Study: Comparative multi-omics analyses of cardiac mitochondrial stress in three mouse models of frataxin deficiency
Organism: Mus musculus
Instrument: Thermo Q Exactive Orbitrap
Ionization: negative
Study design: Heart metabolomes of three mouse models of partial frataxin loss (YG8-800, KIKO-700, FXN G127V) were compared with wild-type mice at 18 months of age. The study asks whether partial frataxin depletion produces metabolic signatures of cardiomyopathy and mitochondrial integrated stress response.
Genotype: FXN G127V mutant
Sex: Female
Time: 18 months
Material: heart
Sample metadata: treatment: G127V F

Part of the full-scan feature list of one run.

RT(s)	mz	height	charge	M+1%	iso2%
9	193.025	1.4e4	-	-	-
11	88.012	1.2e4	-	-	-
12	225.040	1.5e4	-	-	-
12	89.027	1.4e4	-	-	-
13	224.056	1.4e4	-	-	-
13	208.000	1.4e4	-	-	-
13	231.051	1.3e4	-	-	-
13	117.015	1.3e4	-	-	-
13	76.012	1.2e4	-	-	-
13	137.010	1.2e4	-	-	-
14	156.049	1.4e4	-	-	-
14	148.999	1.3e4	-	-	-
16	173.057	1.6e4	-	-	-
16	153.038	1.4e4	-	-	-
17	183.030	1.4e4	-	-	-
17	84.009	1.4e4	-	-	-
17	141.038	1.3e4	-	-	-
18	119.025	1.5e4	-	-	-
18	178.998	1.3e4	-	-	-
18	117.024	1.3e4	-	-	-
18	242.985	1.2e4	-	-	-
20	231.087	1.5e4	-	-	-
20	107.008	1.3e4	-	-	-
21	177.067	1.3e4	-	-	-
22	131.967	1.5e4	-	-	-
22	140.018	1.2e4	-	-	-
24	177.048	1.8e4	-	-	-
25	137.072	1.3e4	-	-	-
25	132.057	1.3e4	-	-	-
25	219.041	1.2e4	-	-	-
26	112.988	2.8e4	-	-	-
28	146.013	2.2e4	-	-	-
28	219.175	1.6e4	-	-	-
28	427.053	1.3e4	-	-	-
28	127.034	1.3e4	-	-	-
29	112.048	3.0e4	-	-	-
29	128.018	1.8e4	-	-	-
29	151.008	1.7e4	-	-	-
29	113.027	1.6e4	-	-	-
29	119.030	1.2e4	-	-	-
30	125.900	2.1e4	-	-	-
30	205.062	1.6e4	-	-	-
30	112.057	1.5e4	-	-	-
32	121.041	3.9e4	-	-	-
32	117.929	1.6e4	-	-	-
32	160.999	1.6e4	-	-	-
32	174.019	1.6e4	-	-	-
32	205.072	1.4e4	-	-	-
32	155.082	1.4e4	-	-	-
32	117.075	1.2e4	-	-	-
33	173.035	1.5e4	-	-	-
33	160.025	1.4e4	-	-	-
33	155.108	1.3e4	-	-	-
33	95.014	1.2e4	-	-	-
34	177.048	1.8e4	-	-	-
34	151.021	1.5e4	-	-	-
34	89.027	1.3e4	-	-	-
34	146.908	1.2e4	-	-	-
36	153.038	1.4e4	-	-	-
37	119.976	2.4e4	-	-	-
37	170.011	1.7e4	-	-	-
37	178.998	1.4e4	-	-	-
37	199.097	1.4e4	-	-	-
37	144.041	1.3e4	-	-	-
38	128.030	2.7e4	-	-	-
38	151.008	1.8e4	-	-	-
38	195.077	1.4e4	-	-	-
38	232.046	1.4e4	-	-	-
38	189.019	1.4e4	-	-	-
40	209.045	1.8e4	-	-	-
40	303.037	1.7e4	-	-	-
40	117.015	1.3e4	-	-	-
40	222.077	1.3e4	-	-	-
41	194.988	1.8e4	-	-	-
41	154.037	1.5e4	-	-	-
42	119.025	1.4e4	-	-	-
42	145.025	1.3e4	-	-	-
42	210.077	1.2e4	-	-	-
42	119.039	1.2e4	-	-	-
43	177.048	1.8e4	-	-	-
43	144.992	1.7e4	-	-	-
43	140.018	1.4e4	-	-	-
43	207.041	1.3e4	-	-	-
43	218.046	1.3e4	-	-	-
45	121.041	4.0e4	-	-	-
45	132.057	1.5e4	-	-	-
45	110.044	1.4e4	-	-	-
47	169.834	2.0e4	-	-	-
47	151.008	1.5e4	-	-	-
49	112.023	3.1e4	-	-	-
49	150.044	1.5e4	-	-	-
49	224.056	1.4e4	-	-	-
49	191.021	1.3e4	-	-	-
50	125.900	2.1e4	-	-	-
50	145.999	1.5e4	-	-	-
50	242.985	1.4e4	-	-	-
50	155.108	1.2e4	-	-	-
51	119.025	1.6e4	-	-	-
51	113.027	1.6e4	-	-	-
51	239.067	1.6e4	-	-	-
